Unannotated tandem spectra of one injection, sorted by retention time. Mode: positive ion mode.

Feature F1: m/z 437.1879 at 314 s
(437.187,100)
(435.266,3)
(421.180,2)
(416.187,2)
(415.183,8)
(399.175,2)
(398.176,8)
(397.173,40)
(375.192,4)
(358.185,2)
(303.107,4)
(229.136,3)
(203.159,1)
(189.143,1)
(183.127,2)
(129.073,1)
(110.041,1)
(70.029,1)

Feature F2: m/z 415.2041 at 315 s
(136.057,2)
(135.054,11)
(133.038,4)
(120.060,13)
(119.057,100)
(117.040,2)
(115.027,1)
(107.055,10)
(105.040,1)
(91.022,5)

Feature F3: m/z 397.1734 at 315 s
(397.173,100)
(395.232,2)
(375.191,4)
(358.187,4)
(343.158,2)
(303.096,2)
(286.129,2)
(187.082,2)
(148.988,3)
(143.058,3)
(139.059,2)
(129.075,5)
(125.068,3)
(120.051,4)
(119.057,4)
(110.041,3)
(109.070,2)
(70.029,4)

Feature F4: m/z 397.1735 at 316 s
(397.172,100)
(375.191,4)
(359.196,2)
(285.085,2)
(243.082,2)
(213.037,2)
(181.082,2)
(179.086,2)
(172.059,2)
(171.055,2)
(166.038,2)
(156.048,2)
(129.075,2)
(120.054,2)
(110.039,3)
(107.054,2)
(84.046,4)

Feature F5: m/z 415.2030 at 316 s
(375.187,1)
(136.057,1)
(135.054,12)
(133.039,4)
(120.060,15)
(119.057,100)
(117.041,2)
(108.058,1)
(107.056,8)
(103.024,1)
(91.022,4)

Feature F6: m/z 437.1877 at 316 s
(437.187,100)
(435.263,4)
(421.684,4)
(421.180,6)
(416.188,5)
(415.185,20)
(412.175,4)
(399.174,5)
(398.175,23)
(397.173,98)
(376.195,3)
(375.190,12)
(358.187,4)
(326.196,4)
(303.107,3)
(229.137,4)
(183.127,6)
(129.076,3)

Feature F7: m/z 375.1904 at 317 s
(375.190,85)
(360.187,7)
(359.190,30)
(358.187,100)
(345.163,5)
(344.166,21)
(343.163,77)
(320.129,2)
(319.125,11)
(315.130,3)
(302.121,7)
(287.097,5)
(212.064,3)
(211.060,19)
(195.063,6)
(179.031,11)
(154.992,6)
(138.995,3)

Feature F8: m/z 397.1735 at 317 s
(397.172,100)
(379.314,3)
(375.187,5)
(358.189,2)
(213.035,2)
(195.081,2)
(157.075,2)
(148.986,3)
(137.067,2)
(136.050,4)
(130.973,2)
(129.077,4)
(120.052,2)
(119.057,3)
(110.042,4)
(102.026,2)
(93.037,2)
(86.064,2)

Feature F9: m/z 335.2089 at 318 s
(335.207,100)
(333.193,14)
(305.116,4)
(294.230,7)
(211.055,4)
(183.078,4)
(177.065,14)
(120.051,9)
(110.043,5)
(95.056,4)
(84.051,5)

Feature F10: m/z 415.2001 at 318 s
(358.189,3)
(343.165,3)
(268.179,2)
(236.180,3)
(158.033,4)
(136.052,4)
(135.053,16)
(133.037,5)
(129.076,7)
(129.030,3)
(120.061,19)
(119.057,100)
(110.041,4)
(107.054,8)
(104.030,2)
(91.022,5)
(84.048,5)
(70.029,3)

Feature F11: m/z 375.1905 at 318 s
(375.190,83)
(360.187,7)
(359.190,29)
(358.187,100)
(345.162,4)
(344.166,21)
(343.163,79)
(319.125,11)
(315.130,3)
(302.121,8)
(287.097,4)
(212.064,3)
(211.060,18)
(195.063,6)
(194.056,3)
(179.031,11)
(154.992,6)
(138.995,3)

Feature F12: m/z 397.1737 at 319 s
(397.171,100)
(395.226,9)
(335.141,5)
(286.145,7)
(269.111,6)
(241.112,6)
(179.099,7)
(136.049,9)
(130.975,5)
(129.073,14)
(120.054,13)
(116.043,8)
(110.042,16)
(91.020,6)
(86.061,6)
(84.047,9)
(84.012,10)
(70.028,12)

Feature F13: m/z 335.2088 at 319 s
(335.208,100)
(333.193,5)
(294.230,9)
(278.234,4)
(177.065,15)
(176.121,5)
(145.080,6)
(135.053,3)
(133.075,5)
(133.040,3)
(123.015,3)
(120.053,3)
(84.045,3)

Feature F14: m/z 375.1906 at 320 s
(375.190,85)
(360.187,6)
(359.190,28)
(358.187,100)
(345.164,5)
(344.165,21)
(343.163,77)
(319.125,11)
(315.128,3)
(303.125,3)
(302.122,8)
(287.098,4)
(212.065,3)
(211.060,19)
(195.063,6)
(179.031,12)
(154.992,5)
(138.995,3)

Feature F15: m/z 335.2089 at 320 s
(335.208,100)
(333.178,3)
(304.138,3)
(294.231,6)
(278.233,4)
(207.077,4)
(195.081,4)
(194.103,3)
(193.102,5)
(177.065,7)
(171.046,3)
(157.073,3)
(149.107,4)
(136.052,3)
(120.052,6)
(111.048,3)
(109.072,3)
(107.019,3)

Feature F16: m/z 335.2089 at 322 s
(335.208,100)
(333.188,7)
(321.242,7)
(297.155,4)
(278.234,6)
(191.087,4)
(177.067,5)
(159.089,6)
(149.110,4)
(147.094,5)
(135.056,4)
(133.079,4)
(120.052,3)
(119.059,4)
(110.041,9)
(105.038,5)
(103.023,4)
(84.009,4)

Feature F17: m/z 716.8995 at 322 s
(433.133,45)
(415.119,16)
(318.099,30)
(286.127,33)
(284.147,18)
(247.058,100)
(243.129,19)
(231.062,20)
(229.102,32)
(219.061,23)
(202.105,15)
(201.103,52)
(189.065,22)
(187.122,20)
(176.016,76)
(171.054,16)
(129.076,35)
(86.064,67)

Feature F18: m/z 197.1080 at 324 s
(197.107,39)
(195.094,7)
(180.078,12)
(169.109,37)
(155.059,7)
(154.048,100)
(153.043,15)
(149.036,9)
(141.112,8)
(124.084,49)
(121.000,48)
(110.030,7)
(100.045,9)
(98.029,61)
(95.018,42)
(91.023,8)
(72.045,14)
(70.029,39)

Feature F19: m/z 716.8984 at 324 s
(433.130,44)
(415.119,38)
(339.240,28)
(318.101,31)
(300.142,22)
(286.126,29)
(258.095,24)
(247.060,100)
(244.115,21)
(231.061,30)
(229.100,25)
(226.101,21)
(219.061,21)
(201.104,58)
(187.123,22)
(176.015,72)
(129.075,46)
(86.063,54)

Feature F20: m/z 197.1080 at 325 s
(197.109,31)
(169.111,19)
(167.048,5)
(155.054,7)
(154.049,100)
(153.041,11)
(149.036,7)
(141.112,13)
(124.084,33)
(120.999,29)
(105.015,6)
(100.043,12)
(99.034,4)
(98.945,4)
(98.030,58)
(95.018,16)
(72.046,21)
(70.028,42)

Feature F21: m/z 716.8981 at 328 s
(437.185,14)
(433.131,36)
(339.239,23)
(318.101,42)
(300.142,14)
(284.146,19)
(263.125,18)
(258.096,19)
(247.058,100)
(245.095,21)
(231.061,25)
(229.100,21)
(219.061,21)
(201.102,44)
(187.124,17)
(176.015,97)
(129.075,50)
(86.064,41)

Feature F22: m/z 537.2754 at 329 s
(535.316,16)
(534.381,14)
(534.347,10)
(479.194,30)
(463.184,8)
(462.189,16)
(461.184,100)
(443.173,8)
(263.124,40)
(245.112,9)
(226.137,8)
(211.126,9)
(183.130,11)
(169.110,9)
(129.075,28)
(120.051,12)
(84.047,12)
(70.029,15)

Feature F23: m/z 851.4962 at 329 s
(607.302,14)
(550.281,30)
(441.302,29)
(438.196,27)
(437.195,100)
(409.200,47)
(391.188,13)
(360.183,26)
(341.168,17)
(338.126,33)
(324.219,23)
(231.153,62)
(211.127,27)
(197.109,17)
(183.128,27)
(169.111,59)
(86.063,14)
(70.029,14)

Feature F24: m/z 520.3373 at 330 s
(520.334,12)
(518.315,2)
(518.279,2)
(517.312,5)
(503.329,2)
(502.327,4)
(337.263,2)
(258.095,2)
(188.051,2)
(185.054,7)
(184.052,100)
(166.040,2)
(124.972,10)
(107.054,2)
(105.079,3)
(104.077,22)
(86.063,6)
(70.028,2)

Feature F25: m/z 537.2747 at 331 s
(535.353,16)
(535.307,20)
(534.382,18)
(479.194,33)
(463.187,15)
(462.186,30)
(461.181,100)
(443.166,25)
(326.160,16)
(264.130,19)
(263.124,62)
(240.120,18)
(226.138,37)
(217.114,16)
(169.110,35)
(129.075,34)
(120.052,23)
(70.031,19)

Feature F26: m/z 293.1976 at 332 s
(293.196,5)
(277.202,6)
(266.984,9)
(163.086,6)
(159.092,6)
(152.090,9)
(151.087,100)
(133.074,10)
(131.059,5)
(119.055,9)
(117.043,6)
(107.056,7)
(105.002,5)
(95.017,28)
(93.038,7)
(91.022,10)
(81.035,7)
(80.999,5)

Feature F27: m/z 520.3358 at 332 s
(520.334,11)
(518.322,2)
(517.375,3)
(517.320,3)
(503.326,2)
(502.320,4)
(337.262,3)
(333.194,2)
(258.089,3)
(188.046,2)
(185.057,7)
(184.052,100)
(171.054,3)
(136.051,3)
(124.971,6)
(120.052,3)
(104.076,26)
(86.062,7)

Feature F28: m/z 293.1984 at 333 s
(209.097,6)
(163.094,4)
(159.094,5)
(152.092,6)
(151.087,100)
(145.074,5)
(133.075,6)
(131.059,8)
(130.975,4)
(129.078,4)
(123.053,5)
(119.058,8)
(107.056,11)
(105.039,7)
(105.004,4)
(95.017,22)
(93.038,10)
(81.000,18)

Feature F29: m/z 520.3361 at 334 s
(520.333,13)
(518.383,3)
(518.310,7)
(517.381,8)
(517.306,9)
(502.324,6)
(217.115,4)
(185.055,6)
(184.052,100)
(171.052,7)
(155.056,5)
(136.048,4)
(129.075,4)
(124.972,9)
(120.052,4)
(104.077,24)
(86.064,7)
(70.028,4)

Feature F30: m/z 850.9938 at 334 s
(630.839,16)
(615.869,16)
(607.302,18)
(550.280,24)
(441.300,38)
(438.197,20)
(437.195,100)
(410.198,16)
(409.201,60)
(360.182,16)
(341.175,23)
(338.125,44)
(324.217,16)
(231.152,58)
(211.125,43)
(169.110,74)
(86.062,33)
(70.030,17)

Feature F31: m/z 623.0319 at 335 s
(623.032,80)
(558.014,33)
(541.006,10)
(540.004,100)
(477.985,42)
(475.989,25)
(457.979,6)
(455.982,21)
(415.966,15)
(413.971,15)
(393.963,27)
(373.955,5)
(353.946,5)
(351.950,9)
(331.943,13)
(289.930,8)
(269.922,5)
(125.964,5)

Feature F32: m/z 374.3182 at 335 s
(374.319,5)
(359.190,3)
(358.187,10)
(343.165,7)
(257.221,2)
(256.220,30)
(255.216,100)
(211.063,2)
(155.056,2)
(145.077,2)
(130.976,3)
(129.076,3)
(122.045,2)
(110.042,3)
(109.072,3)
(93.038,2)
(71.051,2)
(70.029,3)

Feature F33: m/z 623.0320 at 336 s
(623.031,83)
(558.015,33)
(541.006,10)
(540.003,100)
(477.985,38)
(475.989,24)
(457.980,6)
(455.983,21)
(415.965,15)
(413.970,17)
(393.963,25)
(353.946,5)
(351.952,10)
(333.939,5)
(331.944,13)
(289.931,8)
(287.934,5)
(269.922,5)

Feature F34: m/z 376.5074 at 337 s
(358.187,32)
(343.160,16)
(333.168,13)
(320.244,6)
(318.230,18)
(269.232,7)
(256.221,16)
(255.217,100)
(211.057,12)
(166.038,7)
(154.985,19)
(148.989,12)
(132.074,11)
(130.975,7)
(129.075,10)
(120.053,8)
(98.953,7)
(84.048,7)

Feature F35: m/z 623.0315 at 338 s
(623.032,83)
(558.015,33)
(541.006,9)
(540.004,100)
(477.985,40)
(475.990,23)
(457.979,6)
(455.982,22)
(415.966,12)
(413.970,15)
(393.963,25)
(373.956,5)
(351.951,9)
(331.943,14)
(290.914,5)
(289.930,8)
(287.934,5)
(269.923,5)

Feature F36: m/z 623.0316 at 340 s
(623.032,89)
(558.015,33)
(541.006,10)
(540.004,100)
(477.985,39)
(475.990,22)
(457.978,6)
(455.982,20)
(415.966,14)
(413.971,15)
(395.959,5)
(393.963,24)
(373.957,5)
(353.947,6)
(351.950,9)
(331.944,13)
(290.915,5)
(289.930,8)

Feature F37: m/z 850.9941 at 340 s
(607.307,14)
(550.286,27)
(442.308,12)
(441.302,44)
(438.200,26)
(437.197,100)
(409.201,46)
(360.181,13)
(341.170,13)
(338.125,35)
(324.217,12)
(231.151,53)
(211.124,31)
(197.107,14)
(183.128,32)
(170.114,12)
(169.110,51)
(86.064,25)

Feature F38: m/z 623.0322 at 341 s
(623.032,78)
(558.015,36)
(541.006,9)
(540.004,100)
(477.985,39)
(475.989,23)
(457.977,7)
(455.982,20)
(415.966,14)
(413.970,15)
(393.963,25)
(373.955,5)
(353.945,5)
(351.951,10)
(331.943,12)
(290.914,5)
(289.930,8)
(269.923,5)

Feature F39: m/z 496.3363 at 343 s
(496.337,11)
(493.284,7)
(475.196,5)
(313.263,5)
(211.059,3)
(185.054,8)
(184.052,100)
(136.048,4)
(133.075,3)
(129.074,6)
(127.061,4)
(124.972,9)
(120.051,3)
(105.082,4)
(105.003,14)
(104.077,20)
(86.063,7)
(70.030,4)

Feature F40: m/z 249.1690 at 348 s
(249.169,18)
(193.101,100)
(159.056,5)
(148.985,8)
(148.060,7)
(137.034,39)
(124.060,30)
(120.054,15)
(84.046,5)

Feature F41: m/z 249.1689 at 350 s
(249.169,32)
(194.103,11)
(193.101,100)
(165.093,8)
(148.062,10)
(138.037,6)
(137.032,21)
(124.059,31)
(91.022,5)

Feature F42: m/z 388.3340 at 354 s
(388.334,11)
(285.255,3)
(284.254,23)
(283.249,100)
(255.217,2)
(150.088,8)
(133.078,7)
(133.038,2)
(132.075,72)
(130.976,1)
(115.064,2)
(115.006,1)
(114.062,10)
(95.052,1)
(88.042,8)
(84.047,2)
(71.050,1)
(70.028,2)

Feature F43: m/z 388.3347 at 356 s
(388.333,13)
(285.258,1)
(284.254,24)
(283.249,100)
(151.089,1)
(150.088,8)
(133.079,9)
(132.075,71)
(114.062,10)
(109.073,1)
(95.056,2)
(88.043,6)
(70.029,3)

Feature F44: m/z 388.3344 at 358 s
(388.332,12)
(299.046,1)
(285.256,2)
(284.253,25)
(283.250,100)
(225.025,5)
(223.046,1)
(167.031,1)
(150.088,7)
(133.078,7)
(132.075,74)
(115.065,2)
(114.062,12)
(109.071,2)
(95.056,2)
(88.043,4)
(86.063,1)
(70.030,4)

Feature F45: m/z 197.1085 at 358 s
(197.109,41)
(169.111,30)
(155.061,5)
(154.049,100)
(153.040,14)
(141.111,21)
(137.043,7)
(126.051,5)
(124.084,43)
(100.046,6)
(98.029,35)
(72.045,6)
(70.029,47)

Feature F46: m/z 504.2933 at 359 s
(504.290,15)
(501.336,4)
(501.302,4)
(380.301,4)
(337.213,7)
(317.199,9)
(309.268,4)
(285.259,6)
(284.251,26)
(283.250,100)
(252.117,4)
(229.136,6)
(211.075,7)
(155.056,6)
(120.052,5)
(102.061,16)
(95.055,5)
(70.029,6)

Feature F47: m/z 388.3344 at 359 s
(388.335,11)
(300.050,4)
(299.048,9)
(284.253,27)
(283.250,100)
(281.036,4)
(226.026,5)
(225.026,32)
(224.047,3)
(223.044,14)
(207.014,6)
(150.088,9)
(149.019,4)
(133.078,6)
(132.075,72)
(114.062,11)
(88.044,4)
(70.028,4)

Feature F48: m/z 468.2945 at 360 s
(465.274,6)
(388.335,14)
(284.251,12)
(283.251,66)
(232.049,9)
(231.058,6)
(230.053,83)
(214.033,7)
(213.045,6)
(212.040,55)
(210.203,7)
(151.091,8)
(150.087,100)
(136.050,7)
(133.078,10)
(132.076,81)
(119.058,6)
(114.065,6)

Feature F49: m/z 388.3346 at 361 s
(388.337,7)
(299.049,23)
(284.252,17)
(283.250,100)
(283.018,6)
(281.038,8)
(227.008,8)
(226.025,10)
(225.025,94)
(224.047,6)
(223.044,24)
(207.013,22)
(167.030,13)
(150.089,11)
(149.019,7)
(133.077,7)
(132.075,61)
(114.062,10)

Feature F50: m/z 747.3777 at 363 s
(747.377,100)
(731.375,2)
(730.369,4)
(692.315,2)
(691.318,2)
(583.263,2)
(568.285,4)
(538.308,2)
(537.298,3)
(535.278,2)
(534.277,2)
(518.282,2)
(517.270,3)
(372.163,2)
(371.161,2)
(360.182,2)
(211.061,2)
(195.064,4)

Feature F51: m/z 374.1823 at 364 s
(374.182,85)
(372.270,91)
(371.270,76)
(366.180,22)
(365.679,42)
(359.173,25)
(358.669,59)
(358.169,100)
(357.173,13)
(350.170,28)
(349.666,40)
(344.152,12)
(342.152,11)
(330.139,12)
(195.062,20)
(149.071,27)
(143.058,10)
(131.058,10)

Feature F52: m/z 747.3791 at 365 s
(747.377,100)
(730.383,3)
(568.286,4)
(537.304,7)
(536.289,4)
(517.273,2)
(372.167,2)
(371.217,2)
(360.181,5)
(353.153,3)
(339.190,3)
(315.091,2)
(263.122,4)
(245.114,2)
(244.111,2)
(211.057,5)
(195.063,5)
(194.984,3)

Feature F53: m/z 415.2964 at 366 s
(415.295,100)
(313.263,2)
(310.269,3)
(309.267,10)
(297.264,3)
(145.074,2)
(133.077,1)
(132.074,13)
(109.074,1)
(88.041,2)

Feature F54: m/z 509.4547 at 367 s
(509.448,11)
(507.296,53)
(364.199,12)
(337.209,9)
(310.269,17)
(309.266,100)
(252.070,47)
(244.150,14)
(234.058,49)
(224.074,54)
(217.116,19)
(206.062,66)
(189.034,11)
(183.129,13)
(178.066,54)
(163.053,11)
(155.057,15)
(136.048,16)

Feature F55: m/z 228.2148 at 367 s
(228.215,100)
(181.077,10)
(156.064,6)
(130.100,5)
(116.079,13)
(102.060,6)
(88.042,17)
(74.025,7)
(70.028,5)

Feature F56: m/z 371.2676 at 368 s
(371.267,100)
(343.162,4)
(284.247,4)
(283.250,21)
(211.126,3)
(157.079,7)
(155.060,3)
(145.074,8)
(143.060,13)
(131.059,9)
(129.044,5)
(119.057,9)
(117.041,4)

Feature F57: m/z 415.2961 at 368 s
(415.296,100)
(313.266,4)
(310.267,6)
(309.268,36)
(298.269,14)
(297.267,48)
(254.111,5)
(228.962,6)
(146.058,6)
(139.086,4)
(133.075,6)
(133.042,4)
(132.075,11)
(123.089,5)
(119.058,9)
(110.042,6)
(109.069,4)
(84.048,4)

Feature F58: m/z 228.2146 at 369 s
(228.215,100)
(183.067,7)
(181.077,8)
(148.063,4)
(125.042,11)
(102.059,7)
(74.025,15)

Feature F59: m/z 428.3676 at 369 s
(428.368,7)
(327.276,3)
(324.312,3)
(312.280,3)
(311.281,11)
(310.269,31)
(309.267,100)
(299.251,4)
(183.128,3)
(154.986,5)
(138.114,2)
(123.090,2)
(119.057,2)
(97.070,5)
(95.055,2)
(85.066,2)
(83.052,4)
(70.029,2)

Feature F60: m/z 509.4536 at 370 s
(509.453,29)
(507.315,51)
(364.200,20)
(337.211,23)
(309.266,86)
(253.073,17)
(252.071,74)
(234.059,58)
(226.140,17)
(224.074,74)
(207.069,27)
(206.062,100)
(178.065,62)
(161.037,21)
(160.053,18)
(155.058,18)
(120.053,18)
(95.054,24)

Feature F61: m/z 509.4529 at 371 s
(507.306,41)
(365.210,18)
(337.210,29)
(309.268,53)
(252.071,82)
(234.059,47)
(224.076,57)
(217.116,21)
(207.067,22)
(207.044,20)
(206.062,100)
(183.127,19)
(178.066,72)
(163.050,21)
(161.034,36)
(155.058,23)
(120.052,20)
(70.030,29)

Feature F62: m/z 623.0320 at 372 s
(623.032,75)
(558.015,34)
(541.005,9)
(540.004,100)
(477.985,39)
(475.989,23)
(457.979,6)
(455.982,21)
(415.966,14)
(413.970,18)
(393.963,27)
(373.956,5)
(351.951,11)
(331.943,14)
(290.913,5)
(289.931,8)
(287.934,5)
(269.922,5)

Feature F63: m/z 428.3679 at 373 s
(428.371,8)
(341.292,2)
(327.277,2)
(311.275,8)
(310.270,33)
(309.267,100)
(299.243,2)
(285.232,2)
(271.210,2)
(217.114,2)
(177.064,2)
(133.073,2)
(129.075,2)
(111.089,2)
(105.039,2)
(97.070,3)
(95.055,5)
(84.049,4)

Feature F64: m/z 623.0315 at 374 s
(623.031,80)
(558.014,33)
(541.007,9)
(540.004,100)
(477.985,40)
(475.989,24)
(457.979,6)
(455.983,21)
(415.966,15)
(413.970,16)
(395.960,5)
(393.963,27)
(373.957,5)
(353.946,5)
(351.950,10)
(331.943,14)
(290.915,5)
(289.930,8)

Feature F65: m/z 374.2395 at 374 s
(374.238,18)
(358.186,11)
(283.249,12)
(183.095,19)
(169.077,9)
(159.093,48)
(157.078,37)
(146.081,9)
(145.077,62)
(143.060,100)
(141.045,12)
(131.059,59)
(129.043,49)
(128.033,17)
(119.058,62)
(117.040,59)
(115.024,11)
(86.027,46)

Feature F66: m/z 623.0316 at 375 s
(623.031,83)
(558.014,33)
(541.008,10)
(540.003,100)
(477.985,40)
(475.989,25)
(457.979,7)
(455.982,21)
(415.965,16)
(413.971,17)
(395.960,5)
(393.963,24)
(353.946,6)
(351.951,11)
(331.943,13)
(290.913,5)
(289.929,9)
(269.922,6)

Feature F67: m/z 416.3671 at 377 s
(416.369,7)
(414.348,1)
(413.273,2)
(299.270,4)
(298.270,24)
(297.266,100)
(284.252,3)
(283.249,14)
(142.096,1)
(132.074,2)
(119.057,2)
(84.049,2)
(83.052,2)
(72.993,1)

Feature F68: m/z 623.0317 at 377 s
(623.031,76)
(558.015,33)
(541.007,10)
(540.004,100)
(477.985,38)
(475.989,22)
(457.977,7)
(455.983,21)
(415.965,15)
(413.970,16)
(393.963,25)
(373.957,5)
(353.946,5)
(351.950,9)
(331.943,13)
(329.947,5)
(289.931,8)
(269.924,5)

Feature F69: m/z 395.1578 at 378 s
(395.157,100)
(393.248,4)
(302.231,4)
(207.868,4)
(159.095,3)
(123.088,3)
(84.048,3)

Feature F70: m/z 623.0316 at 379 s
(623.031,79)
(558.015,32)
(541.006,9)
(540.004,100)
(477.985,38)
(475.990,23)
(457.978,6)
(455.982,19)
(415.966,14)
(413.971,15)
(393.963,23)
(373.956,5)
(353.946,5)
(351.950,9)
(331.943,14)
(289.930,6)
(287.934,5)
(269.922,5)

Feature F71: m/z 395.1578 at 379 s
(395.157,100)
(145.077,3)
(143.058,3)
(119.057,4)
(81.036,3)

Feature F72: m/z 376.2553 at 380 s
(376.255,7)
(195.064,4)
(185.112,8)
(171.095,4)
(160.097,5)
(159.093,44)
(157.078,6)
(146.079,14)
(145.076,100)
(143.060,6)
(133.075,4)
(131.058,21)
(129.043,4)
(120.060,5)
(119.057,45)
(117.041,29)
(98.028,4)
(86.027,19)

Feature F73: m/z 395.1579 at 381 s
(395.156,100)
(244.119,3)
(160.097,3)
(159.093,11)
(145.076,39)
(143.057,4)
(131.058,3)
(119.059,8)
(117.040,7)
(93.039,3)

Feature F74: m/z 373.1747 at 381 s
(195.063,8)
(185.110,6)
(171.094,4)
(160.096,5)
(159.093,39)
(153.013,4)
(146.080,8)
(145.076,100)
(143.061,4)
(138.995,5)
(133.075,4)
(131.058,14)
(120.060,5)
(119.057,46)
(117.041,28)
(115.025,4)
(91.021,4)
(86.027,13)

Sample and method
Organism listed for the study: Skin microbe isolates
Mass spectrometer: impact HD
Sample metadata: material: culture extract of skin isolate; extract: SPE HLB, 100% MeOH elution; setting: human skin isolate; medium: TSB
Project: Human Skin Microbiome Isolates
Repository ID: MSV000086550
